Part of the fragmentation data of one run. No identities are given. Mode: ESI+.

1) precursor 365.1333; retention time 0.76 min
365.1312 (100), 361.1885 (2), 359.2578 (3), 332.0257 (2), 319.1158 (5), 298.8777 (5), 286.8831 (2), 143.0744 (5), 133.9568 (2), 105.9490 (5)

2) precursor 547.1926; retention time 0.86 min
338.1133 (29), 337.1038 (100), 233.0760 (23)

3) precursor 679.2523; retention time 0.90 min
366.1425 (37), 365.1346 (100), 365.0262 (5), 338.1055 (11), 337.1062 (56)

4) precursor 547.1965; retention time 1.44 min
409.1908 (11), 339.1095 (19), 338.1122 (33), 338.0875 (27), 337.1064 (100), 337.0371 (36), 333.9831 (13), 326.0899 (16), 289.0703 (14), 233.0772 (28)

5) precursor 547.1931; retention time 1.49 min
437.0386 (4), 340.1118 (5), 339.1131 (5), 338.1056 (12), 337.1031 (100), 233.0769 (32), 233.0448 (5)

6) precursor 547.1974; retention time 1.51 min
339.1011 (10), 338.1060 (43), 338.0109 (5), 337.0992 (100), 287.1274 (8), 263.1797 (5), 253.0006 (7), 234.0778 (10), 233.0757 (19), 233.0295 (7)

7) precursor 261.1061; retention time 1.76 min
261.1065 (100), 204.0666 (23)

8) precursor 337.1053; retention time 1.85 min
337.1010 (100), 334.0468 (1), 247.3029 (1), 182.0989 (3), 100.9027 (3)

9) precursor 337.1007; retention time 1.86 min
337.0991 (100), 334.3211 (1), 279.1120 (1), 221.0716 (2), 204.1056 (2), 105.0356 (2)

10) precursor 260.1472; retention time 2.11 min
244.1259 (22), 242.0391 (10), 214.1396 (44), 196.1289 (18), 169.0845 (13), 165.0179 (8), 147.0580 (13), 147.0347 (22), 146.0449 (100), 100.0108 (19)

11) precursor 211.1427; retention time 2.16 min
211.1406 (100), 193.1274 (44), 158.0320 (4), 149.0577 (14)

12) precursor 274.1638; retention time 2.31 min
274.1610 (100), 240.1651 (16), 228.1540 (65), 222.1547 (12), 211.1610 (15), 210.1409 (15), 198.1436 (15), 196.1694 (13), 191.1179 (12), 102.0615 (11)

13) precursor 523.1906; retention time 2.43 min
505.1504 (7), 366.1422 (7), 351.1407 (6), 338.1001 (26), 337.1000 (100), 337.0547 (16), 336.1451 (7), 328.0206 (6), 323.1381 (10), 319.2308 (6)

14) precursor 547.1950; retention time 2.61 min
365.1170 (5), 338.1082 (28), 337.1000 (100), 337.0150 (7), 233.0648 (11), 160.9662 (5), 114.0384 (5)

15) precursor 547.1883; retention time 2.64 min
545.2595 (6), 509.3119 (6), 373.1379 (5), 373.1013 (5), 338.1200 (17), 338.0808 (8), 337.1041 (100), 337.0276 (12), 336.9624 (6), 233.0736 (29)

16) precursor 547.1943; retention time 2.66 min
338.1136 (13), 337.1043 (100), 337.0336 (6), 233.0795 (16), 230.1562 (4)

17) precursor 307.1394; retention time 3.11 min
307.1369 (100), 305.2279 (4), 305.2034 (4), 243.1271 (4), 215.0500 (4), 194.0779 (8), 148.0760 (5), 137.0444 (12), 121.0669 (4), 119.0250 (4)

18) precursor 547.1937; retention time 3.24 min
338.1046 (21), 337.1030 (100), 234.0830 (4), 233.0753 (11)

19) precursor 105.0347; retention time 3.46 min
105.0350 (100), 103.0576 (11), 79.0565 (14)

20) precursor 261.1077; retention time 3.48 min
245.0872 (60), 244.1486 (61), 227.1678 (62), 223.1166 (96), 219.0516 (81), 189.1071 (68), 185.1181 (67), 179.0847 (60), 151.0964 (78), 104.0767 (100)

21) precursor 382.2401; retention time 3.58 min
365.2230 (25), 364.2184 (91), 362.1533 (22), 347.2254 (24), 291.2140 (24), 290.2150 (100), 262.2212 (26), 205.1245 (33), 188.1405 (22), 165.0975 (33)

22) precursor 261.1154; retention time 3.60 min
216.0648 (62), 215.1298 (98), 215.1107 (100), 169.1118 (73), 162.1082 (83), 161.1021 (56), 141.0438 (56), 134.1049 (48), 110.1005 (54), 98.9825 (47)

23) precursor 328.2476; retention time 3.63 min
328.2443 (100), 310.1968 (46), 309.1997 (42), 291.1851 (41), 275.2021 (36), 275.1774 (38), 266.2500 (33), 203.1321 (42), 186.1507 (32), 149.1248 (31)

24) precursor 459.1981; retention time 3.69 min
457.3178 (14), 456.2991 (10), 250.1142 (13), 249.1034 (100), 249.0592 (14), 247.0782 (15), 234.0751 (13), 233.0823 (87), 148.0670 (10), 89.0591 (15)

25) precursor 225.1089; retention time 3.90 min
225.1092 (100), 222.1921 (5), 209.0801 (7), 207.1607 (4), 207.1376 (5), 189.0559 (4), 145.1064 (7), 125.0741 (5), 123.1187 (8), 105.0303 (11)

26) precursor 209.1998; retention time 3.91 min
209.2030 (100), 191.1061 (14), 163.1138 (16), 149.1310 (14), 149.0970 (17), 149.0539 (53), 133.1029 (16), 105.0378 (34), 95.0818 (14), 93.0563 (11)

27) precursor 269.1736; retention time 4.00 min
269.1698 (100), 251.2119 (32), 250.1413 (20), 199.1024 (24), 183.1775 (24), 178.1276 (38), 177.1271 (36), 149.0983 (41), 149.0573 (20), 97.0688 (23)

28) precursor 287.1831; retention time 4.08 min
269.1698 (55), 213.1470 (45), 197.1358 (32), 195.1331 (100), 192.1683 (30), 177.1309 (57), 165.1413 (53), 138.0972 (30), 112.0799 (34), 105.0725 (37)

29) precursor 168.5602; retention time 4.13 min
157.0552 (15), 151.0273 (17), 123.1178 (15), 123.0936 (16), 119.0490 (14), 105.0342 (100), 105.0156 (19), 95.0474 (14)

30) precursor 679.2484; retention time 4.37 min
367.2105 (5), 367.1465 (4), 366.1362 (23), 365.1344 (100), 353.2195 (4), 351.2135 (10), 349.1934 (12), 338.1094 (9), 337.1039 (47)

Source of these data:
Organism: Homo sapiens
Instrument: maXis
Study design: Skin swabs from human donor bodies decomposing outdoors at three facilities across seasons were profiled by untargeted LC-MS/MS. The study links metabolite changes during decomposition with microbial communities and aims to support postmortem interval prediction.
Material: skin swab
Clinical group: deceased
Treatment: decomposition of donor body outdoors
Extract: 80% methanol
Method: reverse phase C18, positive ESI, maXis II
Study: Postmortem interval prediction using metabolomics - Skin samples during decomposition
